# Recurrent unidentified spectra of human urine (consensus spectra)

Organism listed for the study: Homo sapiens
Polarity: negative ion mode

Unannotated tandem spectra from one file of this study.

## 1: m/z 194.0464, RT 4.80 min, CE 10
ions = [(96.9597, 999)]

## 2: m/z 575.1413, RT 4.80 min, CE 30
ions = [(96.9588, 999), (216.9081, 31)]

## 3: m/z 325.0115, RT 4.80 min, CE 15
ions = [(195.0524, 999), (325.0105, 452), (279.0033, 44), (113.0243, 34)]

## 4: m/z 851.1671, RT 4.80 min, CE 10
ions = [(462.1011, 999), (753.1966, 689), (388.0547, 626), (560.0684, 369), (851.1642, 243), (754.1999, 121), (463.1044, 89), (96.9587, 84), (389.0578, 40), (561.0714, 32)]

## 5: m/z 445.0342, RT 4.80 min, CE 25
ions = [(227.9974, 999), (249.9792, 397), (96.9600, 90), (277.9720, 79), (113.0243, 74), (249.9657, 61), (301.0569, 57), (194.0460, 56), (146.0247, 48), (233.9821, 45)]

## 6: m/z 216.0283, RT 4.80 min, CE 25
ions = [(148.0404, 999), (132.0455, 485), (149.0482, 396), (175.0276, 166), (121.0295, 132), (216.0276, 98), (120.0216, 98), (190.0487, 95), (176.0353, 77), (98.0247, 76)]

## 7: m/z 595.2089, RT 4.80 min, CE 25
ions = [(595.2069, 999), (195.0524, 78), (227.9974, 54), (433.1540, 39), (268.9737, 15), (113.0239, 11), (335.0775, 10), (399.0253, 6)]

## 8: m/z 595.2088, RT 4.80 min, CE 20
ions = [(595.2070, 999), (195.0523, 60), (227.9972, 52), (268.9736, 13), (433.1548, 9), (246.9917, 9)]

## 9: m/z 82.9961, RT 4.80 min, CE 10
ions = [(82.9959, 999), (56.9803, 71)]

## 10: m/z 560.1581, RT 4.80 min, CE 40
ions = [(195.0523, 999), (172.9913, 107), (206.0279, 47), (129.0126, 44), (227.9973, 42), (93.0344, 37)]

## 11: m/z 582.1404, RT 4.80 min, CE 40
ions = [(195.0523, 999)]

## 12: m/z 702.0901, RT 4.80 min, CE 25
ions = [(96.9582, 999), (407.1381, 167), (373.1504, 133), (526.1423, 85), (151.9828, 66), (329.1608, 46), (604.1180, 37), (216.9075, 30)]

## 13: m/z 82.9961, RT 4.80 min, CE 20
ions = [(82.9959, 999), (56.9803, 226)]

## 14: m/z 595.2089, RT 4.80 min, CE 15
ions = [(595.2070, 999), (195.0525, 42), (227.9975, 30), (399.0911, 21)]

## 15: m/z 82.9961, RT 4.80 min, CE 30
ions = [(82.9959, 999), (56.9803, 661)]

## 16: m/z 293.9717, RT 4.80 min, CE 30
ions = [(247.9654, 999), (205.9911, 361), (150.0560, 124), (148.0403, 82), (249.9810, 77), (203.9754, 75), (237.9810, 68), (265.9760, 60), (219.9704, 52), (170.0539, 39)]

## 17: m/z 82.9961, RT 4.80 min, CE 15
ions = [(82.9959, 999), (56.9803, 136)]

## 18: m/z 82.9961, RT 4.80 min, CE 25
ions = [(82.9959, 999), (56.9803, 387)]

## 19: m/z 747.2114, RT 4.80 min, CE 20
ions = [(195.0523, 999), (551.1498, 67), (552.1531, 64)]

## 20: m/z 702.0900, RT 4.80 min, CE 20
ions = [(96.9582, 999), (604.1197, 205), (407.1379, 157), (526.1423, 117), (373.1499, 64), (506.7070, 55), (400.7315, 53), (216.9077, 42), (439.1097, 36), (605.1208, 34)]

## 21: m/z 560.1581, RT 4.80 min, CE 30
ions = [(195.0523, 999), (172.9912, 130), (223.0548, 64), (227.9972, 52), (206.0281, 46), (224.0584, 30)]

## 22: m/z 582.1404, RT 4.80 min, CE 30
ions = [(195.0523, 999), (223.0547, 34), (245.0367, 31)]

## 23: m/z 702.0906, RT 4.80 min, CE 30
ions = [(96.9582, 999), (373.1504, 100), (407.1381, 99), (151.9825, 66), (329.1599, 48), (86.0226, 43), (216.9076, 39), (386.7582, 31)]

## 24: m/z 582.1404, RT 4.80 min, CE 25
ions = [(195.0523, 999), (223.0546, 42), (245.0367, 36)]

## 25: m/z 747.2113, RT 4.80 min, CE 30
ions = [(195.0523, 999), (113.0243, 61), (227.9973, 32)]

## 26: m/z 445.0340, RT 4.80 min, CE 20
ions = [(227.9974, 999), (249.9793, 558), (194.0460, 94), (277.9720, 83), (113.0243, 52), (301.0570, 43), (96.9600, 36)]

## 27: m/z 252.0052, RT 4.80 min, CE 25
ions = [(100.0039, 999), (194.0459, 637), (150.0560, 167), (93.0345, 150), (216.0279, 39)]

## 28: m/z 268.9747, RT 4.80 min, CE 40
ions = [(121.0294, 999), (201.9942, 461), (79.9572, 211), (80.9651, 136), (102.9470, 136), (161.0220, 106), (122.0372, 98), (189.0170, 33)]

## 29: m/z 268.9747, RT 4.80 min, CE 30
ions = [(121.0294, 999), (161.0219, 761), (201.9942, 744), (224.9840, 385), (80.9651, 247), (102.9470, 163), (268.9740, 117), (79.9572, 60), (189.0169, 47), (122.0372, 36)]

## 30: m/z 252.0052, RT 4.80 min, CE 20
ions = [(194.0459, 999), (100.0039, 530), (150.0560, 73), (252.0047, 65), (93.0345, 49), (216.0279, 48)]

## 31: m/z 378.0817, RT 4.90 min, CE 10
ions = [(378.0809, 999)]

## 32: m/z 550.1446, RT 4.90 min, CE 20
ions = [(355.0898, 999), (179.0574, 380), (194.0459, 292), (113.0243, 126), (175.0248, 65), (100.0039, 33), (171.0121, 32)]

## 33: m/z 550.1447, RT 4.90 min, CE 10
ions = [(355.0898, 999), (194.0459, 178)]

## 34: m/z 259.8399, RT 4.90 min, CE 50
ions = [(179.8820, 999), (99.9251, 297), (218.8851, 224), (118.9414, 136), (180.8820, 108), (115.9200, 88), (116.9278, 76), (96.9594, 37)]

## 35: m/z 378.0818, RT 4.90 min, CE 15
ions = [(378.0810, 999)]

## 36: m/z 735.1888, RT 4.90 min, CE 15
ions = [(378.0809, 999), (356.0990, 477), (113.0243, 37)]

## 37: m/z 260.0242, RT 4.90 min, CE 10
ions = [(260.0236, 999), (180.0666, 29)]

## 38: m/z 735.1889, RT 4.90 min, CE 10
ions = [(378.0809, 999), (356.0989, 519), (735.1867, 428)]

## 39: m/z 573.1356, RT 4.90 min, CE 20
ions = [(378.0808, 999), (356.0990, 50), (194.0459, 43)]

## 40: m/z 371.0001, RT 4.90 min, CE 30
ions = [(283.9671, 999), (220.0051, 423), (79.9572, 134), (180.0125, 112), (291.0424, 89), (204.0101, 60), (197.0152, 51), (195.0299, 40)]

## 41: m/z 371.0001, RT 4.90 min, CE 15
ions = [(283.9672, 999), (370.9993, 659)]

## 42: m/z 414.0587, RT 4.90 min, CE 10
ions = [(414.0580, 999), (378.0809, 932), (356.0990, 31)]

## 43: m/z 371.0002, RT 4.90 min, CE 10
ions = [(370.9993, 999), (283.9672, 252)]

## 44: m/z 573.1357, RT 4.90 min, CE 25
ions = [(378.0809, 999), (113.0243, 61), (194.0460, 58), (356.0989, 44)]

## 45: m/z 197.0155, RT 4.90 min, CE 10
ions = [(197.0153, 999), (180.0126, 53), (181.9919, 15), (151.0610, 7), (164.0354, 6), (155.0047, 6)]

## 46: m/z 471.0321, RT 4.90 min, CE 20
ions = [(96.9590, 999), (274.8237, 48), (372.7918, 46)]

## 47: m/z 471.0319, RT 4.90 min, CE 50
ions = [(96.9589, 999), (274.8236, 70)]

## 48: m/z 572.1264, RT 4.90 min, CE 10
ions = [(572.1249, 999), (378.0809, 65), (194.0458, 36), (355.0898, 10), (216.0874, 6)]

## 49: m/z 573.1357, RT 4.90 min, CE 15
ions = [(378.0809, 999), (573.1334, 36), (356.0990, 30)]

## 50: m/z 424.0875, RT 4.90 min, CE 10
ions = [(378.0809, 999)]

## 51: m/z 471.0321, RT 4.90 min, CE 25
ions = [(96.9590, 999), (274.8238, 58)]

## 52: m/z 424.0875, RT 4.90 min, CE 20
ions = [(378.0808, 999), (291.0989, 36)]

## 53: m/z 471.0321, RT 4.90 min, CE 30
ions = [(96.9590, 999), (274.8237, 63)]

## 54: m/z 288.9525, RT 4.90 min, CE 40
ions = [(99.0451, 999), (112.9372, 193), (80.9651, 89), (175.0071, 81), (143.0349, 77), (79.9573, 57), (64.9524, 35), (144.9093, 34)]

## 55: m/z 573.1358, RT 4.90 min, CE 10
ions = [(378.0810, 999), (573.1341, 312)]

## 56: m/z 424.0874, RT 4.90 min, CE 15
ions = [(378.0809, 999), (406.1258, 35)]

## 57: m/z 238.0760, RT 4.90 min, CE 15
ions = [(238.0756, 999), (220.0593, 17), (124.0072, 8), (152.0022, 7)]

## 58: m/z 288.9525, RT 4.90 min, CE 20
ions = [(208.9948, 999), (288.9519, 863), (112.9372, 500), (143.0349, 370), (99.0450, 348), (144.9093, 259), (175.0070, 68), (96.9600, 52), (145.0505, 52), (260.9737, 42)]

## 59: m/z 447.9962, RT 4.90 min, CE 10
ions = [(447.9943, 999), (96.9595, 213), (328.0450, 68), (350.8098, 17)]

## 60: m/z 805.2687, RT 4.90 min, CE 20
ions = [(725.3086, 999), (805.2659, 464), (726.3120, 238), (96.9585, 128), (216.9084, 60), (596.2645, 51), (342.1652, 51), (241.0007, 51)]
